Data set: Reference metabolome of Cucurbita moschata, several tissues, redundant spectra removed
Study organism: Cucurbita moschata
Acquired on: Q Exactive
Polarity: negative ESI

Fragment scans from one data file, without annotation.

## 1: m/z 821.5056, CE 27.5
faint: [59.012,71.012,97.028,101.023,113.023,165.128,195.138,211.133,223.133,310.210]
moderate: [171.102,197.118,253.092,275.202,294.215]
intense: [291.197,293.212,309.207]

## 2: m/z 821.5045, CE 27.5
faint: [59.012,61.987,71.013,223.133,235.082,275.202,309.206,527.285]
moderate: [80.964,171.102,195.138,253.092,294.216,339.199,481.258]
intense: [211.133,291.197,293.212]

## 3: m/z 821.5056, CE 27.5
faint: [59.012,71.013,89.023,101.023,111.080,169.123,211.133,223.134,263.202,275.201,310.210]
moderate: [195.138,253.093,291.197,294.215]
intense: [197.118,293.212,309.207]

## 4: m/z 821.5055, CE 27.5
faint: [59.012,71.013,89.023,97.028,101.023,111.080,171.102,211.133,223.133,275.202,294.215,310.210]
moderate: [195.138,197.118,253.093,291.196]
intense: [293.212,309.207]

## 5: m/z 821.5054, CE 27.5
faint: [59.012,71.012,89.023,101.023,111.080,169.123,211.133,223.133,235.082,275.201,310.210]
moderate: [195.138,253.093,291.197,294.215]
intense: [197.118,293.212,309.207]

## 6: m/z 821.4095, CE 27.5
moderate: [59.012,71.012,79.956,94.980,96.959,171.102,197.118,225.008,253.092,293.212,297.154,307.193]
intense: [61.987,80.964,209.118,227.128,289.182,821.408]

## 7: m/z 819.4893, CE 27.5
faint: [165.128,223.133,227.128,275.201,294.216]
moderate: [59.012,71.012,195.138,209.118,253.092,263.201,277.217,289.181,445.208,543.281]
intense: [96.959,293.212,307.191]

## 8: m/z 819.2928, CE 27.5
faint: [75.972,93.033,121.029,127.064,137.023,292.048,575.475]
moderate: [72.992,75.007,417.141]
intense: [133.050]

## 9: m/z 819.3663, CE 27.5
moderate: [73.028,85.028,89.023,96.959,101.023,113.023,125.023,209.118,211.134,299.019,611.344,630.355,647.365,671.366,689.376]
intense: [59.013,71.013,629.354]

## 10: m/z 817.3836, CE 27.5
faint: [60.016,71.013,78.958,89.023,96.992,97.028,101.024,142.019,277.217,359.220,415.148,419.116,437.128,697.347]
moderate: [397.134]
intense: [59.013,141.016]

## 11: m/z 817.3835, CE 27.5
faint: [60.016,71.013,78.958,89.023,97.029,101.023,113.023,142.020,243.049,277.217,359.220,415.147,419.117,437.127]
moderate: [397.135]
intense: [59.013,141.016]

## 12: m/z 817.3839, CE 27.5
faint: [71.013,78.958,89.023,101.023,113.023,142.019,152.996,243.049,277.217,359.221,415.147,419.117,437.129,697.345]
moderate: [397.135]
intense: [59.013,141.016]

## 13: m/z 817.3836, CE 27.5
faint: [60.016,71.013,78.958,89.023,96.992,97.028,101.024,142.019,277.217,359.220,415.148,419.116,437.128,697.347]
moderate: [397.134]
intense: [59.013,141.016]

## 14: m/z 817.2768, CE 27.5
faint: [59.012,71.012,83.013,84.021,133.028,152.071,177.019,209.030,625.249,675.264,817.275]
moderate: [57.033,111.008,129.018,147.029,173.008]
intense: [85.028,191.019]

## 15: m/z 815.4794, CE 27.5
faint: [59.012,71.012,83.049,96.968,152.995,210.121,235.082,253.094,278.221,798.413]
moderate: [78.958,171.102,227.128,241.012,255.232,797.408]
intense: [209.118,277.217]

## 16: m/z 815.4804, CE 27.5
faint: [71.012,78.958,101.023,152.995,183.138,195.138,212.137,235.082,275.200,294.216,311.168,797.409]
moderate: [59.013,253.093,325.184,447.225]
intense: [211.133,293.212]

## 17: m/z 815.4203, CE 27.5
faint: [122.852,125.095,199.097,391.227,518.831,726.388]
moderate: [96.968,201.114,223.002,225.112,277.218,797.410]
intense: [78.958,152.995,171.102,241.012,255.232,725.389]

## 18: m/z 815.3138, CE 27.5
moderate: [96.044,109.028,271.145,341.114,353.114,369.110,371.123]
intense: [93.033,94.029,108.020,120.081,122.060,138.055,152.071,190.050,226.123,355.130,520.209]

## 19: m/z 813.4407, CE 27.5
faint: [83.049,165.128,210.121,223.001,227.129,255.207,256.236,709.385,781.412]
moderate: [80.964,96.968,152.995,163.112]
intense: [78.958,209.118,241.012,255.233,813.439]

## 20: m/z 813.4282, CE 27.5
faint: [71.012,754.411]
moderate: [59.012,97.028,99.007,163.112,181.123,197.118,209.117,227.129,243.123,253.092,291.197]
intense: [207.102,225.113,309.207,461.203,753.406]

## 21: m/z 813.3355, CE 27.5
moderate: [93.033,94.029,107.037,249.103,263.082,279.113,371.140,443.185,487.175,581.211]
intense: [122.060,152.071,277.098,278.106,580.209,612.234,643.241,675.267]

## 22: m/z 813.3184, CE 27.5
faint: [85.028,89.023,101.023,113.023,119.034,123.044,134.053,187.112,205.123,393.155,634.256]
moderate: [59.012,71.013,72.992,75.007,633.255,813.316]
intense: [133.050]

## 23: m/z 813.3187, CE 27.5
faint: [85.028,89.023,101.023,113.023,119.034,123.044,134.053,205.122,249.112,634.258]
moderate: [59.013,71.012,72.992,75.007,187.112,633.255,813.320]
intense: [133.050]

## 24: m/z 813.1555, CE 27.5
faint: [79.956]
intense: [96.959]

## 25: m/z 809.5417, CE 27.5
faint: [59.012,78.958,113.096,278.220,596.176]
moderate: [195.139,277.217,296.231]
intense: [295.228]

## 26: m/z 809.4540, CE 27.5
faint: [73.028,83.013,95.013,99.007,119.034,161.044,179.055,211.133]
moderate: [59.012,71.013,85.028,89.023,101.023,113.023,229.144,417.249,580.305]
intense: [579.302]

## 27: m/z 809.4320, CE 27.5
faint: [101.023,125.096,163.112,235.082,633.325]
moderate: [71.012,185.118,191.144,195.138,205.122,209.117,245.191,253.092,325.184]
intense: [59.012,223.133,289.181,307.191]

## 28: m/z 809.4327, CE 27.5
faint: [71.012,101.023,125.096,185.118,224.137,235.082,245.190,633.332]
moderate: [59.012,195.139,205.123,209.118,253.093,289.181,307.191,325.184,459.224]
intense: [223.133]

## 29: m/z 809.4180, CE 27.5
faint: [59.013,61.028,71.013,87.044,105.018,115.003,131.034,132.946,133.014,134.053]
moderate: [72.992,75.007]
intense: [133.050]

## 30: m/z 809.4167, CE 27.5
faint: [59.013,61.028,71.012,105.018,133.014,134.053]
moderate: [72.992,75.007]
intense: [133.050]

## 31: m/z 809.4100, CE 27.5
moderate: [59.012,71.013,96.959,101.023,116.927,171.101,197.117,227.129,235.082,291.196,545.296]
intense: [85.028,191.019,201.113,209.117,253.092,309.207,809.409]

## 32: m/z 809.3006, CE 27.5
faint: [127.998,331.059]
intense: [126.995]

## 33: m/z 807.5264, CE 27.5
faint: [59.013,169.087,249.222,253.093,275.202,291.195,292.200]
moderate: [141.091,277.217,294.216]
intense: [293.212]

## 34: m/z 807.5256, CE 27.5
faint: [71.013,89.023,101.023,113.023,275.202,294.216,379.125,571.436]
moderate: [59.012,171.102,195.138,253.092,255.233,277.217,296.231,397.135]
intense: [293.212,295.228]

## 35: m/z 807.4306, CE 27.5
moderate: [59.012,61.987,71.013,78.958,79.956,80.964,85.028,96.959,152.994,171.102,211.134,223.133,227.130,253.092,297.153]
intense: [209.118,293.212,807.423]

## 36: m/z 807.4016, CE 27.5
faint: [73.028,83.012,111.008,309.207,473.349,678.411]
moderate: [71.013,85.028,101.023,113.023,125.023,599.380,618.396,635.402,659.401,677.413]
intense: [59.013,617.390]

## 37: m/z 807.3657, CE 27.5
faint: [73.028,83.013,85.028,89.023,101.023,113.023,159.030,161.045,291.172]
moderate: [71.013,269.103,311.113,451.255]
intense: [59.013]

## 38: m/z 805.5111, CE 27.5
faint: [59.012,71.049,97.065,111.080,167.107,177.128,179.107,195.139,247.206,253.093,273.186,292.200]
moderate: [277.217]
intense: [291.197]

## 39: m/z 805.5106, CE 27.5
faint: [59.012,71.013,89.023,101.023,113.023,161.044,171.102,223.133,228.137,235.082,256.131,275.201,294.215,569.420]
moderate: [195.138,253.093]
intense: [293.212]

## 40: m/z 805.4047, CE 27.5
faint: [78.985,85.028,106.980,122.975,134.975,152.985,206.996,277.217,761.378]
moderate: [71.013,79.956,94.980,148.990,164.985,225.007]
intense: [80.964,291.196,805.404]

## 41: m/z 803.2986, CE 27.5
moderate: [71.012,99.044,136.052,137.060,148.052,177.092,189.091,230.131,451.198,598.257,641.244,803.298]
intense: [122.036,135.044,245.155,289.145,597.256,759.308]

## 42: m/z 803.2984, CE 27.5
moderate: [59.013,71.013,99.044,136.052,148.052,177.091,189.091,230.131,624.237]
intense: [122.036,135.044,245.154,289.145,315.124,597.255,623.234,641.245,803.298]

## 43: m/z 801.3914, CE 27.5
moderate: [85.028,87.007,113.023,125.096,385.238,397.135,421.259]
intense: [59.013,71.013,89.023,96.959,101.023,171.102,233.154,249.150,403.249,783.380,801.391]

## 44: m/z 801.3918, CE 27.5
moderate: [85.028,87.007,113.023,125.096,249.149,385.239,397.135,421.260,784.386]
intense: [59.012,71.012,89.023,101.023,171.102,233.154,403.249,783.381,801.392]

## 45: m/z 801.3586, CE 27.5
faint: [59.013,85.028,101.023,122.975,209.118]
moderate: [61.987,71.012,78.985,79.956,94.980,96.959,134.975,148.990,152.985,164.985,225.007]
intense: [80.964,801.358]

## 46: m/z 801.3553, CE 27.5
faint: [73.028,125.023,161.045,233.154,612.347,653.352]
moderate: [71.013,85.028,89.023,96.959,101.023,113.023,593.334,629.354,671.366,783.380]
intense: [59.012,611.343]

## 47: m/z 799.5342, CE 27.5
faint: [83.049,88.987,122.033,225.161,678.500]
moderate: [677.497]
intense: [121.028]

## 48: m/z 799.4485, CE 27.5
moderate: [59.013,71.012,78.958,80.964,152.995,169.123,171.102,185.117,201.112,209.117,225.112,253.093,275.201,325.184]
intense: [199.133,227.128,277.217,293.212]

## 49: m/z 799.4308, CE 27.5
faint: [96.959,183.011,198.035,230.025,270.125]
moderate: [197.027]
intense: [269.122]

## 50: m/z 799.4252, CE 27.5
faint: [80.964,83.049,163.112,165.127,171.102,223.001,227.129,256.236,781.418]
moderate: [96.968,152.995,619.362]
intense: [78.958,201.113,209.118,241.011,255.233,799.424]

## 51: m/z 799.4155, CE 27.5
faint: [87.007,106.980,122.975,125.023,134.975]
moderate: [71.013,78.985,79.956,94.980,148.990,152.985,164.985,225.007,710.386,781.404]
intense: [80.964,709.383,799.414]

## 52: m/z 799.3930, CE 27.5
faint: [59.012,61.987,78.985,85.028,134.974,148.990,152.985,199.134,209.118,227.128]
moderate: [71.013,79.956,94.980,164.986,225.007,293.212]
intense: [80.964,799.393]

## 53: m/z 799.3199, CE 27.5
moderate: [85.028,94.029,108.044,154.998,277.098,419.186,443.185,460.188,557.241,619.241,724.307,767.294]
intense: [111.008,122.060,152.071,173.008,599.251,723.303]

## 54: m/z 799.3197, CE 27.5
moderate: [85.028,93.033,120.081,124.039,168.066,190.050,277.098,442.177,539.231,581.240,619.240,723.303]
intense: [111.008,122.060,152.071,173.008,355.130,599.251]

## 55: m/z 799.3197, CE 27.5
moderate: [111.008,134.060,173.008,277.098,279.114,412.166,419.188,442.177,536.220,539.230,581.240,600.255,619.241,724.307]
intense: [122.060,152.071,599.251,723.303]

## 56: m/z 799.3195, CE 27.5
faint: [132.045,168.066,287.111,371.124,504.178]
moderate: [94.029,120.081,122.060,138.055,152.071,180.066,190.050,356.133,536.204]
intense: [93.033,148.076,286.108,355.130]

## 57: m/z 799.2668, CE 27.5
faint: [60.016,73.028,75.007,83.013,85.028,96.959,99.008,113.023,115.039,121.028,133.050,161.045,175.060,311.113]
moderate: [71.013,101.023,269.103]
intense: [59.012]

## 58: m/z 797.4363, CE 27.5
faint: [78.985,85.028,101.023,106.980,122.975,125.023,134.975,206.996,541.192]
moderate: [71.012,79.956,94.980,148.990,152.985,164.985,225.007]
intense: [80.964,797.436]

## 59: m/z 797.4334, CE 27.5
faint: [71.012,96.959,195.138,277.216,738.414]
moderate: [59.013,97.028,99.008,163.112,181.123,209.117,243.124,311.222]
intense: [207.102,225.113,293.212,461.203,737.412]

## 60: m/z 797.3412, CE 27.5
faint: [96.959,249.103]
moderate: [88.987,93.033,94.029,263.082,277.098,278.106,291.113,371.140,427.189,471.179,565.215,596.240,627.244,659.272]
intense: [136.076,564.214]

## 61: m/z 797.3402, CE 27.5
faint: [88.987]
moderate: [93.033,94.029,249.103,263.082,277.098,278.106,291.114,371.140,426.181,427.189,471.181,565.218,596.240,627.247,659.272]
intense: [136.076,564.214]

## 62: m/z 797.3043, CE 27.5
moderate: [94.029,150.055,265.098,277.098,411.158,441.169,442.176,447.180,502.162,629.262,631.241,674.253,691.261]
intense: [122.060,152.071,597.236,641.225,673.251]

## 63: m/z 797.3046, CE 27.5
moderate: [93.033,94.029,94.065,249.103,265.098,267.113,414.184,430.178,535.193,629.233,673.252,692.264]
intense: [122.060,152.071,534.188,628.230,631.240,691.262]

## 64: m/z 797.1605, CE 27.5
faint: [79.956]
intense: [96.959]

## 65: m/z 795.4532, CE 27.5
faint: [71.013,78.958,101.023,152.995,209.117,224.137,235.082,275.201,277.218,294.216,795.456]
moderate: [59.013,195.138,205.123,253.093,459.224]
intense: [223.133,293.212]

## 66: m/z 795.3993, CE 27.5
faint: [60.016,71.013,101.023,125.023,255.233,337.236,415.147,419.118,437.128,653.378,675.361]
moderate: [397.135]
intense: [59.013,141.016]

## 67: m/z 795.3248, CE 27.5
faint: [107.036,251.082,294.101,448.189]
moderate: [265.098,283.109,293.093,297.124,430.179,458.171,459.178,503.170,535.194,658.260]
intense: [122.060,152.071,534.188,657.257]

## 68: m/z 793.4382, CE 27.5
faint: [57.033,61.987,72.992,73.028,78.958,83.013,95.012,96.959,101.023,113.023,157.013,731.438]
moderate: [59.012,71.013,75.007,85.028,99.008]
intense: [793.438]

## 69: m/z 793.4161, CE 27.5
faint: [61.987,78.958,235.082,437.202]
moderate: [59.013,96.959,171.102,227.128,275.202,294.214,309.207,445.208,461.232]
intense: [201.113,209.118,253.093,293.212,793.411]

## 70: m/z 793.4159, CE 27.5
faint: [61.987,713.410]
moderate: [78.958,96.959,171.101,227.128,235.081,275.201,294.216,385.005,445.206,461.228,529.299,793.416]
intense: [201.112,209.118,253.092,293.212]

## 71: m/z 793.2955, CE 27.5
faint: [73.028,75.008,99.008,116.971,117.928]
moderate: [99.925,117.018]
intense: [116.928]

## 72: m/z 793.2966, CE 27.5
faint: [73.028,75.008,78.958,99.008,117.928,152.995,277.217]
moderate: [99.925,117.018]
intense: [116.927]

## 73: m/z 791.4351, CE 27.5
moderate: [59.013,76.949,80.964,171.101,253.217,265.179,273.187,293.214,441.184,452.137,708.018]
intense: [78.958,152.995,209.117,277.216,327.217,555.257]

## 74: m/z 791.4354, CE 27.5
intense: [59.012,78.958,80.964,94.980,96.959,107.136,206.809,211.134,216.821,253.093,277.219,293.212,325.182,628.646,724.000]
